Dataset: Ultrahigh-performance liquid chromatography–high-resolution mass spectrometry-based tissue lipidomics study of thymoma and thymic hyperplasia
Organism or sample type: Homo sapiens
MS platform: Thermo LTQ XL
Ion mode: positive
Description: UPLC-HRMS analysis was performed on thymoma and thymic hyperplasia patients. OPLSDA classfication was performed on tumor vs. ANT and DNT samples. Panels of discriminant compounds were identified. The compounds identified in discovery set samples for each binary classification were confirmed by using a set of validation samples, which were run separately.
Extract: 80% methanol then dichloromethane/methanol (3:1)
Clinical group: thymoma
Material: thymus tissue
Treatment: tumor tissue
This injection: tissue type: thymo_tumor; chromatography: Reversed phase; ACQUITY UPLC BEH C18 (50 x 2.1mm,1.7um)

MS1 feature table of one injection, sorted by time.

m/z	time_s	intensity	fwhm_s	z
810.579	580	1.7e4	11	-
761.559	580	1.7e4	19	-
786.721	580	1.6e4	11	-
810.563	580	1.6e4	6	-
768.626	580	1.6e4	17	-
774.572	580	1.4e4	7	-
786.480	581	1.9e4	16	-
846.635	582	3.1e4	12	-
605.506	582	2.4e4	5	1
429.500	582	2.1e4	6	-
627.508	582	1.8e4	13	-
734.622	582	1.4e4	21	-
618.478	582	1.3e4	5	-
817.576	583	6.9e4	31	-
786.556	583	5.1e4	16	-
966.370	583	1.8e4	5	-
760.540	584	1.7e4	17	-
786.725	584	1.5e4	10	-
787.635	585	4.0e4	21	-
747.576	585	2.8e4	12	-
799.839	585	1.8e4	39	-
803.576	585	1.4e4	9	-
610.184	585	1.2e4	40	-
815.561	586	9.1e4	38	-
864.646	586	5.2e4	18	-
198.093	586	4.9e4	4	-
720.560	586	2.6e4	5	1
884.598	586	2.3e4	17	1
818.580	586	2.1e4	31	-
186.654	586	1.5e4	16	-
780.581	586	1.5e4	10	-
743.579	586	1.4e4	30	-
720.649	586	1.4e4	11	-
791.542	586	1.2e4	7	-
768.582	587	7.7e4	27	-
747.582	587	3.0e4	12	-
829.677	587	2.6e4	19	1
720.627	587	1.9e4	13	-
810.565	587	1.5e4	12	-
789.546	587	3.6e4	34	-
814.642	587	2.9e4	7	-
786.658	587	2.7e4	15	-
746.671	587	2.7e4	9	1
752.577	587	1.6e4	6	-
747.551	587	1.5e4	8	-
760.658	587	1.5e4	4	-
811.631	587	1.4e4	19	-
768.494	587	1.3e4	9	-
198.009	587	1.2e4	47	-
746.643	588	5.0e4	12	1
824.640	588	3.3e4	21	1
760.623	588	2.3e4	6	-
662.562	588	1.8e4	13	-
839.561	588	1.7e4	17	-
627.517	588	1.7e4	8	-
786.514	588	1.5e4	12	1
746.708	588	1.2e4	12	-
842.589	589	2.1e4	21	-
603.499	589	1.7e4	26	-
746.531	589	1.6e4	15	-
746.680	589	1.5e4	12	-
792.550	590	4.1e4	37	-
199.960	590	3.5e4	16	-
760.556	591	4.3e4	12	-
760.611	591	3.7e4	7	-
777.582	591	2.1e4	10	-
747.648	591	2.0e4	7	-
429.484	591	1.7e4	4	-
734.608	591	1.7e4	20	-
734.541	591	1.7e4	29	-
718.609	591	1.6e4	9	-
524.539	591	1.5e4	13	-
799.629	592	3.2e4	19	-
790.530	592	1.5e4	13	-
794.628	592	1.5e4	10	-
804.592	592	1.4e4	10	-
768.511	592	1.3e4	9	-
810.579	593	1.7e4	16	-
604.517	593	1.5e4	23	-
843.593	593	1.5e4	18	-
755.579	594	2.7e4	12	1
781.595	594	1.3e4	17	-
720.569	594	1.2e4	12	-
812.704	595	1.2e4	23	-
813.662	595	2.5e4	15	-
812.674	595	2.1e4	13	-
754.575	596	4.9e4	11	-
198.091	596	4.1e4	13	-
745.620	596	3.2e4	16	-
780.592	596	2.6e4	17	-
628.503	596	1.3e4	12	-
812.714	597	1.4e4	13	-
827.633	598	1.2e4	17	-
406.329	599	3.9e4	20	-
812.558	599	3.0e4	15	-
883.608	599	2.7e4	24	1
837.545	599	1.8e4	24	-
812.694	599	1.6e4	18	-
966.301	599	1.4e4	18	-
840.573	600	5.0e4	37	-
686.571	600	2.9e4	27	-
786.555	600	2.3e4	25	-
812.674	600	1.8e4	10	-
796.595	600	1.7e4	6	-
813.572	600	1.4e4	9	-
888.645	601	1.6e4	21	-
199.966	602	2.4e4	4	-
882.605	603	5.7e4	26	-
740.560	603	2.9e4	17	1
820.583	603	1.7e4	17	-
116.143	603	1.4e4	32	-
760.617	604	3.2e4	41	1
550.555	604	2.0e4	14	-
872.650	604	1.6e4	23	-
787.563	604	1.5e4	5	-
850.658	604	1.4e4	12	-
430.408	605	2.3e4	29	-
744.608	605	2.0e4	8	-
786.572	606	5.6e4	20	1
813.663	606	2.0e4	9	-
794.623	607	2.6e4	4	-
786.535	607	1.6e4	19	-
356.352	607	1.3e4	21	-
687.575	607	1.2e4	28	-
848.651	608	9.4e4	13	1
676.527	608	1.9e4	13	-
429.469	608	1.8e4	18	-
838.571	608	1.4e4	13	-
786.683	608	1.2e4	11	1
752.530	609	9.5e4	10	1
732.591	609	8.6e4	14	1
786.642	609	4.5e4	30	1
814.642	609	2.3e4	8	-
384.356	609	1.5e4	27	-
734.608	609	1.4e4	9	-
384.336	609	1.3e4	4	-
810.567	609	1.2e4	19	-
796.587	610	4.0e4	13	1
752.421	610	1.3e4	4	-
752.461	612	2.3e4	6	-
838.661	612	2.1e4	21	-
753.452	612	1.5e4	17	-
753.653	612	1.4e4	8	-
752.472	612	2.5e4	20	-
752.489	613	3.2e4	22	-
752.652	613	2.9e4	16	1
775.544	613	2.3e4	20	-
966.289	613	1.5e4	27	-
629.534	613	1.4e4	18	-
864.646	614	6.4e4	29	-
752.460	614	3.9e4	11	-
862.630	614	2.7e4	15	1
770.548	614	2.1e4	13	-
273.494	614	2.1e4	18	-
429.464	614	1.9e4	24	-
754.594	614	1.8e4	5	-
752.417	614	1.6e4	14	-
836.510	614	1.3e4	21	-
752.408	614	1.3e4	12	-
752.500	615	5.2e4	14	1
753.502	615	2.7e4	14	-
199.964	615	2.7e4	14	-
752.441	615	2.2e4	8	-
752.779	615	1.4e4	11	-
752.364	615	1.3e4	6	3
838.599	616	1.6e4	7	-
629.523	616	1.4e4	30	-
630.520	616	1.3e4	23	-
752.791	616	1.2e4	4	-
753.587	617	6.1e4	20	-
167.127	617	2.9e4	9	-
753.482	617	1.6e4	15	-
188.143	618	3.0e4	20	-
167.238	618	2.4e4	10	-
768.573	618	2.3e4	6	-
199.966	618	2.3e4	7	-
753.472	618	1.6e4	10	-
188.393	618	1.5e4	18	-
752.520	619	8.0e4	13	-
798.638	619	5.6e4	19	1
198.087	619	4.0e4	15	-
753.677	619	1.3e4	6	-
735.548	619	1.3e4	21	-
752.618	620	5.5e4	10	1
746.571	620	3.0e4	7	-
746.642	620	2.0e4	18	-
838.675	620	1.8e4	17	-
752.810	620	1.3e4	12	-
868.527	620	1.3e4	25	-
774.540	621	4.2e4	27	-
752.629	622	4.5e4	15	1
772.639	622	2.3e4	7	-
787.571	622	1.7e4	13	-
786.677	622	1.2e4	11	-
631.469	624	7.4e4	12	1
732.555	624	5.1e4	13	1
199.961	624	2.8e4	6	-
734.540	624	2.1e4	19	-
847.687	624	1.5e4	16	1
753.647	624	1.3e4	5	-
